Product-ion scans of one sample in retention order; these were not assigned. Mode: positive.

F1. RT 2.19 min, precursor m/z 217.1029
strong (>30%): 144.080 161.065 183.102 199.144 217.102
medium (5-30%): 86.063 103.039 105.026 119.077 145.084 150.010 162.004 173.124 174.115 181.124 186.055 199.077 201.138

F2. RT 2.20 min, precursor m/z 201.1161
strong (>30%): 119.085 165.089 167.073 170.064 183.104 201.112
medium (5-30%): 93.072 95.086 97.101 99.051 111.085 123.117 139.077 150.042 155.118 157.065 177.125 198.059

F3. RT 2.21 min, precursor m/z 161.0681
strong (>30%): 161.066
medium (5-30%): 139.052
weak (<5%): 95.022 97.109 104.032 113.040 117.039 125.060 126.043 129.042 135.049 140.044 143.959 145.018 147.048 148.058 149.022 155.054

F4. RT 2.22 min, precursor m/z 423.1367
strong (>30%): 139.040 291.089
medium (5-30%): 123.047 147.047 151.038 161.063 165.058 181.053 207.064 223.094 292.089
weak (<5%): 127.042 226.110 272.048 340.168 351.142 368.392 419.829

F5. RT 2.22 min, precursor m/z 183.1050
strong (>30%): 183.101
medium (5-30%): 97.970 98.062 101.027 113.969 114.026 120.026 124.125 124.998 140.117 142.093 151.045 153.950 159.054 159.970 164.966 165.094 171.068

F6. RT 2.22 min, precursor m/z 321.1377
strong (>30%): 319.139 321.136
medium (5-30%): 111.079 115.036 151.040 159.102 177.056 189.091 191.067 205.057 209.873 233.068 256.100 270.072 279.065 288.087 299.059 305.237

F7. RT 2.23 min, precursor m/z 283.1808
strong (>30%): 133.088 283.177
medium (5-30%): 89.060 117.092 133.111 134.089 138.126 153.102 154.076 156.975 167.149 168.141 177.112 178.120 181.168 210.113 222.136 223.098

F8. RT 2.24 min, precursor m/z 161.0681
strong (>30%): 139.054 161.066
medium (5-30%): 95.053 97.970 125.058 126.048 130.045 133.065 137.106 140.048 141.056 141.958 142.103 143.997 146.042 148.054 150.066 152.065

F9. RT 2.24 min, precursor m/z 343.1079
strong (>30%): 137.063 140.041 145.048 161.061 165.057 181.051 182.053 183.102 227.109 250.071 265.088 281.117 301.138 303.124 307.153 309.166 325.103 341.140

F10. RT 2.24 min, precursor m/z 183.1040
strong (>30%): 141.959 183.101
medium (5-30%): 97.965 106.040 113.966 123.080 125.060 137.056 151.051 152.043 153.058 154.089 155.062 157.040 164.047 165.092 167.074 169.079

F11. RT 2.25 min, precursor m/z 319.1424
strong (>30%): 319.139
medium (5-30%): 98.979 116.070 119.980 120.039 159.114 186.044 187.107 200.103 202.042 210.046 225.116 240.099 242.083 249.188 251.171 269.024 275.103

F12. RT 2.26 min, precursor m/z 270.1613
strong (>30%): 197.105
medium (5-30%): 111.091 169.110 198.109 229.224
weak (<5%): 86.096 125.060 127.092 173.057 180.101 181.043 183.100 189.080 196.045 217.044 229.059 231.015 252.065

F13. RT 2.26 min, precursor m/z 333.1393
strong (>30%): 137.060 167.072
medium (5-30%): 89.061 122.036 138.065 149.067 163.075 165.074 168.073 169.059 169.077 183.082 221.067 234.062 271.101 288.100 303.139 315.122

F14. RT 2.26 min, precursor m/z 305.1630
strong (>30%): 137.061 138.064 305.159
medium (5-30%): 107.052 121.066 122.035 136.075 145.093 152.079 211.129 213.051 225.090 226.117 238.089 241.084 251.061 285.098 303.128

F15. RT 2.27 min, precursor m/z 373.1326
strong (>30%): 97.064 114.069 118.091 137.059 139.042 155.056 183.099 199.027 212.088 213.111 214.085 241.078 294.107 300.159 301.107 317.189 326.133 371.201

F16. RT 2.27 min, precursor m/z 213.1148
strong (>30%): 101.061 107.047 113.019 125.060 135.084 135.118 145.994 153.092 155.069 160.993 167.072 172.055 174.029 177.090 195.104 196.108 201.042 210.070

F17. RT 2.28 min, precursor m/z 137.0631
strong (>30%): 120.045 137.061
medium (5-30%): 122.036
weak (<5%): 86.080 94.038 100.945 109.101 115.053 119.961 121.051

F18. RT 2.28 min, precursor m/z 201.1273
strong (>30%): 95.087 112.115 139.076 140.109 141.111 158.120 183.112 183.137
medium (5-30%): 80.973 87.044 96.088 127.080 159.124 171.033 184.103 185.043 192.069 199.057

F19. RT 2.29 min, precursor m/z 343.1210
strong (>30%): 97.027 123.048 130.054 137.059 153.055 163.075 181.049 183.064 183.099 185.084 189.075 211.074 225.077 251.080 279.052 323.106 327.086 341.203

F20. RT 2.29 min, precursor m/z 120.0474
strong (>30%): 120.045
medium (5-30%): 78.985 92.048 97.991 100.039 101.963 102.031 117.040

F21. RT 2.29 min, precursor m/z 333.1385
strong (>30%): 137.060 167.070
medium (5-30%): 86.096 108.056 145.060 149.058 168.077 186.073 207.000 221.094 241.093 260.009 266.091 268.071 303.030 306.094 313.096 319.126

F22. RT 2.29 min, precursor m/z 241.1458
strong (>30%): 241.143
medium (5-30%): 99.044 132.822 135.049 143.107 147.070 178.042 181.026 181.087 182.077 187.047 189.050 192.028 211.077 215.061 223.090 224.119 225.152

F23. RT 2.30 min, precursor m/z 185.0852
strong (>30%): 153.056 185.082
medium (5-30%): 125.060 154.063 170.056
weak (<5%): 95.015 97.999 110.037 111.121 126.065 127.078 132.968 139.038 143.054 155.037 155.065 169.055 181.050

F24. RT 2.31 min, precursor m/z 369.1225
strong (>30%): 369.118
medium (5-30%): 129.062 181.058 207.091 208.066 209.081 240.139 255.024 268.087 275.073 280.083 282.082 288.097 292.076 293.090 307.205 335.114 367.164

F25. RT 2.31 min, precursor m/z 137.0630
strong (>30%): 137.061
medium (5-30%): 122.037
weak (<5%): 92.055 94.042 95.045 106.044 109.066 117.959 120.044 134.061

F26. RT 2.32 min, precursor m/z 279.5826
strong (>30%): 268.071 277.078
medium (5-30%): 111.074 166.031 167.069 170.056 171.060 183.002 189.012 209.078 211.048 219.020 229.059 235.144 242.116 244.055 245.117 276.061

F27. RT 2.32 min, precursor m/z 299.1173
strong (>30%): 268.070
medium (5-30%): 83.049 137.057 151.109 157.107 164.943 185.046 185.082 194.072 202.047 215.074 225.002 225.073 240.173 253.114 254.100 269.072 278.075

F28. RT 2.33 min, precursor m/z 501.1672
strong (>30%): 179.042 181.109 183.083 185.086 211.126 219.018 225.071 257.102 267.121 271.138 272.166 284.108 315.708 317.128 318.081 328.152 401.106 416.467

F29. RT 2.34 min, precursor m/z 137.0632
strong (>30%): 137.061
medium (5-30%): 82.098 91.061 120.044 120.935 131.862 134.068

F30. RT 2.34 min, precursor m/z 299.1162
strong (>30%): 110.032 110.974 195.060 206.127 219.207 239.131 259.066 268.071 278.074 297.136 299.116
medium (5-30%): 137.080 189.085 194.046 197.086 221.079 269.087 273.073

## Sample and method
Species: Homo sapiens
Mass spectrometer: maXis
Material: phone surface swab
Time: 4 months after first collection (Time2)
Method: maXis Impact, ESI positive
Extract: ethanol-water (1:1)
Study: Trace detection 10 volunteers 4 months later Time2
